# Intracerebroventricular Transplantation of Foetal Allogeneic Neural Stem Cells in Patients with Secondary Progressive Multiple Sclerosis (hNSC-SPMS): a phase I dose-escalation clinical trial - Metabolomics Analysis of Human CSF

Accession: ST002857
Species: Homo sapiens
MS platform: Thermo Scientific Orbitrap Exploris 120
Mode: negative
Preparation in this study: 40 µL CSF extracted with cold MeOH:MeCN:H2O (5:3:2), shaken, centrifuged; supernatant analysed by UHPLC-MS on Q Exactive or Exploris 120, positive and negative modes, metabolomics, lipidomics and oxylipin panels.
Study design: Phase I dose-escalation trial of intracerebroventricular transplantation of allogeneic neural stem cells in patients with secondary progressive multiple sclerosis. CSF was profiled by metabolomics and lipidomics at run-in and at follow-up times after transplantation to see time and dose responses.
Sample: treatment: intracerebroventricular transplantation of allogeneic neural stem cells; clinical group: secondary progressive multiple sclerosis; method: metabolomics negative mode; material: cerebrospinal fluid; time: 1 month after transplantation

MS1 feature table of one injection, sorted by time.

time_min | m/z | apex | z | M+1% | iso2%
2.69 | 112.999 | 9.1e4 | - | - | -
2.69 | 71.014 | 8.9e4 | - | - | -
2.69 | 198.932 | 8.9e4 | - | - | -
2.69 | 613.560 | 8.8e4 | - | - | -
2.69 | 549.290 | 8.8e4 | - | - | -
2.69 | 224.803 | 8.2e4 | - | - | -
2.69 | 215.033 | 7.9e4 | - | - | -
2.69 | 821.117 | 1.3e6 | 1 | 66 | 54
2.69 | 431.087 | 6.3e5 | - | - | -
2.69 | 417.341 | 6.1e5 | - | - | -
2.69 | 87.009 | 2.7e5 | - | - | -
2.69 | 368.266 | 2.4e5 | - | - | -
2.69 | 844.607 | 2.1e5 | 1 | 69 | -
2.69 | 557.497 | 1.9e5 | - | - | -
2.69 | 749.133 | 1.9e5 | - | - | -
2.69 | 171.103 | 1.6e5 | - | - | -
2.69 | 298.156 | 1.5e5 | - | - | -
2.69 | 391.289 | 1.3e5 | - | - | -
2.69 | 241.217 | 1.3e5 | - | - | -
2.69 | 392.317 | 1.2e5 | - | - | -
2.69 | 617.482 | 1.2e5 | - | - | -
2.69 | 669.120 | 1.1e5 | - | - | -
2.69 | 433.317 | 9.9e4 | - | - | -
2.69 | 612.386 | 9.7e4 | - | - | -
2.69 | 393.296 | 9.6e4 | - | - | -
2.69 | 383.157 | 8.6e4 | - | - | -
2.70 | 860.091 | 4.7e5 | - | - | -
2.70 | 463.059 | 4.0e5 | 1 | 40 | -
2.70 | 315.058 | 1.9e5 | - | - | -
2.70 | 93.021 | 1.6e5 | - | - | -
2.70 | 241.039 | 1.2e5 | - | - | -
2.70 | 520.394 | 1.1e5 | - | - | -
2.70 | 433.084 | 1.1e5 | - | - | -
2.70 | 594.376 | 1.1e5 | - | - | -
2.70 | 248.582 | 9.6e4 | - | - | -
2.70 | 100.934 | 9.5e4 | - | - | -
2.70 | 571.112 | 9.2e4 | - | - | -
2.70 | 419.152 | 7.9e4 | - | - | -
2.70 | 359.047 | 7.6e4 | - | - | -
2.70 | 807.104 | 6.8e4 | - | - | -
2.70 | 300.026 | 9.5e5 | 1 | 11 | 12
2.70 | 372.065 | 9.4e5 | - | - | -
2.70 | 857.093 | 8.6e5 | 1 | 72 | 88
2.70 | 373.063 | 7.0e5 | 1 | 17 | -
2.70 | 389.077 | 5.3e5 | 1 | 20 | 20
2.70 | 431.033 | 3.3e5 | 1 | 40 | -
2.70 | 524.112 | 3.0e5 | 1 | 31 | -
2.70 | 597.081 | 2.1e5 | 1 | 46 | -
2.70 | 589.086 | 2.0e5 | - | - | -
2.70 | 884.112 | 1.3e5 | - | - | -
2.70 | 277.184 | 9.1e4 | - | - | -
2.70 | 720.150 | 8.8e4 | - | - | -
2.71 | 298.046 | 3.0e5 | - | - | -
2.71 | 649.089 | 1.5e5 | - | - | -
2.71 | 174.887 | 1.3e5 | - | - | -
2.71 | 790.036 | 6.5e5 | 1 | 71 | 34
2.71 | 761.131 | 8.9e4 | - | - | -
2.71 | 826.112 | 7.8e4 | - | - | -
2.71 | 126.936 | 7.3e4 | - | - | -
2.71 | 524.062 | 6.8e4 | - | - | -
2.72 | 717.105 | 1.2e6 | 1 | 58 | 34
2.72 | 521.083 | 1.1e6 | 1 | 34 | 20
2.72 | 789.035 | 7.9e5 | - | - | -
2.72 | 861.091 | 2.7e5 | - | - | -
2.72 | 417.322 | 1.7e5 | - | - | -
2.72 | 655.069 | 1.5e5 | - | - | -
2.72 | 581.050 | 1.4e5 | - | - | -
2.72 | 160.937 | 1.2e5 | - | - | -
2.72 | 446.084 | 7.3e4 | - | - | -
2.72 | 376.297 | 9.0e5 | - | - | -
2.72 | 646.131 | 1.9e5 | - | - | -
2.73 | 366.269 | 6.4e5 | - | - | -
2.73 | 609.154 | 2.1e5 | - | - | -
2.73 | 672.149 | 1.6e5 | - | - | -
2.73 | 168.989 | 9.6e4 | - | - | -
2.73 | 331.159 | 1.2e5 | - | - | -
2.73 | 649.125 | 8.6e4 | - | - | -
2.73 | 649.107 | 7.8e4 | - | - | -
2.73 | 463.328 | 8.5e5 | 1 | 23 | -
2.73 | 351.231 | 4.7e5 | - | - | -
2.73 | 645.130 | 4.3e5 | - | - | -
2.73 | 439.283 | 4.0e5 | - | - | -
2.73 | 361.260 | 2.7e5 | - | - | -
2.73 | 353.228 | 2.0e5 | - | - | -
2.73 | 449.312 | 1.5e5 | - | - | -
2.73 | 93.021 | 1.3e5 | - | - | -
2.74 | 309.205 | 5.5e5 | - | - | -
2.74 | 323.190 | 4.6e5 | - | - | -
2.74 | 701.594 | 3.3e5 | 1 | 59 | -
2.74 | 635.474 | 3.1e5 | - | - | -
2.74 | 785.054 | 2.4e5 | - | - | -
2.74 | 303.233 | 2.3e5 | - | - | -
2.74 | 285.160 | 1.3e5 | - | - | -
2.74 | 441.280 | 1.3e5 | - | - | -
2.74 | 317.107 | 8.0e4 | - | - | -
2.74 | 367.270 | 7.6e4 | - | - | -
2.74 | 157.087 | 7.3e4 | - | - | -
2.74 | 896.184 | 1.1e6 | 1 | 79 | -
2.74 | 65.015 | 5.6e5 | - | - | -
2.74 | 787.051 | 2.6e5 | 1 | 50 | -
